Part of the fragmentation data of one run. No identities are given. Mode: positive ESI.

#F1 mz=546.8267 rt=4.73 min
512.358 113
494.341 75
493.324 111
492.318 269
486.272 97
456.263 75
455.264 317
428.273 76
427.271 174
396.272 203
395.265 535
393.251 90
367.270 176
343.182 101
342.181 558
297.203 116
296.199 922
295.687 97
295.187 152
294.184 132
245.127 171
242.152 75
236.148 352
227.103 347
226.118 391
217.133 192
198.132 119
197.128 999
169.132 513
167.116 83
120.082 266
116.071 557
101.072 133
86.098 176
84.046 92
70.066 126

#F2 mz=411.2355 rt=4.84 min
411.234 999
409.226 116
310.088 52
309.083 146
291.071 61
282.096 38
281.091 293
280.191 47
279.193 287
279.135 37
264.085 115
263.198 129
263.081 978
261.182 161
206.083 73
173.041 163
171.023 35
120.082 38

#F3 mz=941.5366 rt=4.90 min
941.537 788
883.504 77
882.996 114
882.494 106
826.953 90
826.458 169
825.956 147
731.457 180
731.375 74
730.952 213
730.377 195
702.386 68
672.915 79
617.290 134
616.373 77
615.872 90
518.227 91
510.804 77
442.312 73
441.308 358
422.177 170
421.172 703
324.228 79
310.213 114
293.131 167
292.128 999
275.101 169
264.133 91
258.107 115
231.170 228
211.144 143
197.128 166
183.148 120
181.097 365
169.132 126
136.076 555

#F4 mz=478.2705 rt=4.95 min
478.269 110
335.164 30
334.162 242
333.160 999
316.131 63
210.091 30
198.093 55
174.090 22
160.078 25

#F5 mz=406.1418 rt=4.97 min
406.140 82
389.138 25
388.129 45
311.093 21
310.089 88
309.086 248
309.045 22
291.077 73
282.095 69
281.092 336
264.085 202
263.080 999
247.087 44
235.084 41
207.089 23
206.083 64

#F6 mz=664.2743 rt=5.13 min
664.276 177
623.030 101
622.030 999
606.205 195
605.199 523
382.137 270
382.091 27
381.133 988
366.107 26
305.114 28
279.143 52
262.099 26
221.080 29
207.064 67

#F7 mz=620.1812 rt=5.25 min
620.182 36
602.023 28
559.024 32
558.017 343
541.009 106
540.006 999
478.984 51
477.989 403
476.997 28
475.993 219
457.984 54
455.987 170
415.971 124
413.978 135
395.970 51
393.971 178
373.963 32
371.972 29
353.954 39
352.942 37
351.961 91
333.950 28
332.941 28
331.953 67
329.954 32
311.168 57
310.165 311
291.935 41
290.925 35
289.946 51
287.947 33
269.931 27
252.096 64
251.091 359
250.146 26
191.071 33

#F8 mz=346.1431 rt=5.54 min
337.224 42
227.154 113
226.145 56
213.137 84
212.131 176
197.105 86
188.124 65
187.123 286
185.079 52
184.073 999
146.061 99
125.000 210
107.050 145
86.098 79

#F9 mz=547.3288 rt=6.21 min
547.332 999
475.299 35
473.283 38
451.227 31
450.222 28
449.222 88
221.082 33
207.069 55

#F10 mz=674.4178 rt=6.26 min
247.080 43
246.087 164
245.082 999
202.097 34
201.093 143
186.068 54
142.019 23

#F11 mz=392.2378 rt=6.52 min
392.237 999
348.175 127
346.150 67
289.183 36
288.172 96
280.079 54
279.076 354
261.064 103
252.081 81
251.082 595
244.116 42
234.073 107
233.071 625
209.132 33
206.081 50
205.075 228
105.070 184

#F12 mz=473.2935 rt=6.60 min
473.293 999
471.351 6
470.347 6
455.279 6
378.185 9
377.183 47
376.189 43
375.184 145
363.189 6
357.170 6
317.178 10
305.161 8
303.162 21
291.161 6
289.149 5
261.115 6
249.096 11
248.104 11
247.098 40
246.091 8
245.083 5
236.150 10
234.079 15
233.082 14
232.076 39
221.084 10
209.066 35
208.074 29
207.068 135

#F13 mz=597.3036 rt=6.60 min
425.292 23
339.277 25
338.276 268
337.274 999
335.076 49
263.234 47
261.035 28
245.223 38
173.022 44
155.010 132
147.119 30
123.117 25
107.086 31
98.985 48

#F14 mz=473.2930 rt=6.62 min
473.293 999
471.352 8
470.348 33
452.335 6
389.201 6
379.194 6
378.185 7
377.179 48
376.189 47
375.184 155
363.173 5
317.180 11
305.167 6
304.166 5
303.161 24
291.165 6
261.118 7
249.096 12
248.107 7
247.098 42
246.089 8
245.085 5
236.150 25
234.074 14
233.083 22
232.076 37
221.082 10
210.069 9
209.064 41
208.073 35
207.068 167

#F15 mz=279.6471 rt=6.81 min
258.040 53
254.996 50
246.987 43
244.025 40
240.100 53
228.980 128
217.985 39
216.978 250
210.967 113
198.968 249
192.956 40
190.963 190
185.077 54
184.073 999
180.957 214
172.952 195
167.042 35
167.022 32
166.061 35
163.015 51
162.946 131
154.941 181
149.012 166
148.037 39
139.031 120
136.930 163
131.002 250
130.026 38
125.000 256
118.921 58
112.991 208
109.102 32
104.108 421
98.985 43
95.086 50
86.098 121

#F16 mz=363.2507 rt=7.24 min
363.250 999
163.076 57
105.034 51

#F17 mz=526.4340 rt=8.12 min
524.356 64
523.367 131
337.211 56
328.203 75
327.201 752
283.175 86
239.150 48
221.136 71
177.111 446
133.086 999
116.073 47
89.061 433

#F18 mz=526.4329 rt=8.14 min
524.364 166
523.365 230
337.207 58
328.205 103
327.200 441
283.174 62
239.145 64
178.118 55
177.112 269
134.085 50
133.086 999
89.061 433

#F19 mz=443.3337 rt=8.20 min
443.335 999
409.343 69
335.192 67
317.165 64
232.080 56
231.078 320
176.022 50
175.014 121

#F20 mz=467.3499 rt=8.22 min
467.532 35
467.350 999
467.235 12
466.535 100

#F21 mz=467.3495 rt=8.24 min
467.351 999
465.330 35

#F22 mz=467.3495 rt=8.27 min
467.350 999
465.331 157
465.269 29
86.097 35

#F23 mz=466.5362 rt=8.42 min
466.535 999
242.288 55

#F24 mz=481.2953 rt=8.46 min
481.295 999
373.237 16
357.233 11
356.231 94
355.226 415

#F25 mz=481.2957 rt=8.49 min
481.295 999
479.334 18
357.238 23
356.228 91
355.226 347

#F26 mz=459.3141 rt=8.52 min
457.354 999
316.238 25
315.234 93
245.154 30
219.211 38
191.105 27
163.151 35
149.133 101
147.114 26

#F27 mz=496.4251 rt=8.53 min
494.569 999
379.279 70
284.179 109
283.178 389
239.151 82
195.122 98
177.112 255
133.086 627
89.062 319

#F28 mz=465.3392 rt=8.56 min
465.341 999

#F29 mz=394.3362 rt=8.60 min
392.337 53
337.209 60
263.234 63
245.227 30
175.148 38
135.118 55
133.104 77
132.104 999
121.106 39
119.089 31
109.103 73
107.085 40
105.072 31
95.088 44
93.070 39
91.055 31
87.100 43
86.099 976
81.072 101
69.073 36

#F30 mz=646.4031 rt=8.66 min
646.401 999
644.013 47
643.398 44
310.287 83
309.284 399

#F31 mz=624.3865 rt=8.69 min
622.038 999
558.024 41
540.014 101
477.995 36
476.000 20

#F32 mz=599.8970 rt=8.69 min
393.212 53
349.197 44
310.289 194
309.283 999
265.255 61
131.070 41
99.048 44
89.062 53

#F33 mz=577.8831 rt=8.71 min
435.238 48
349.189 33
310.285 245
309.284 999
305.165 64
199.102 34
155.072 33
133.087 40
119.086 49
89.061 39

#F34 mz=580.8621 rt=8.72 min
580.864 999
389.273 44
310.288 151
309.283 656
133.095 48

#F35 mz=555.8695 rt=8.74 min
311.282 47
310.287 287
309.283 999
133.089 54

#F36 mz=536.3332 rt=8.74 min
536.332 999
533.827 33
533.318 40
310.285 116
309.285 457

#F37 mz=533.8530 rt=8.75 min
521.269 70
349.189 83
310.286 249
309.282 999
121.105 79
89.064 79

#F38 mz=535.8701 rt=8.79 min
310.287 248
309.284 999
265.258 58
133.086 78
90.066 39

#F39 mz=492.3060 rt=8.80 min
492.300 850
309.281 999
242.286 326

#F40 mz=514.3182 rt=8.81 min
310.284 152
309.283 999
89.062 85

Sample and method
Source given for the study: food metagenome
MS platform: maXis
Sample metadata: method: dilution 1x; extract: ethanol
Study: GFOP - Food - Plate16 fruit/veg
Repository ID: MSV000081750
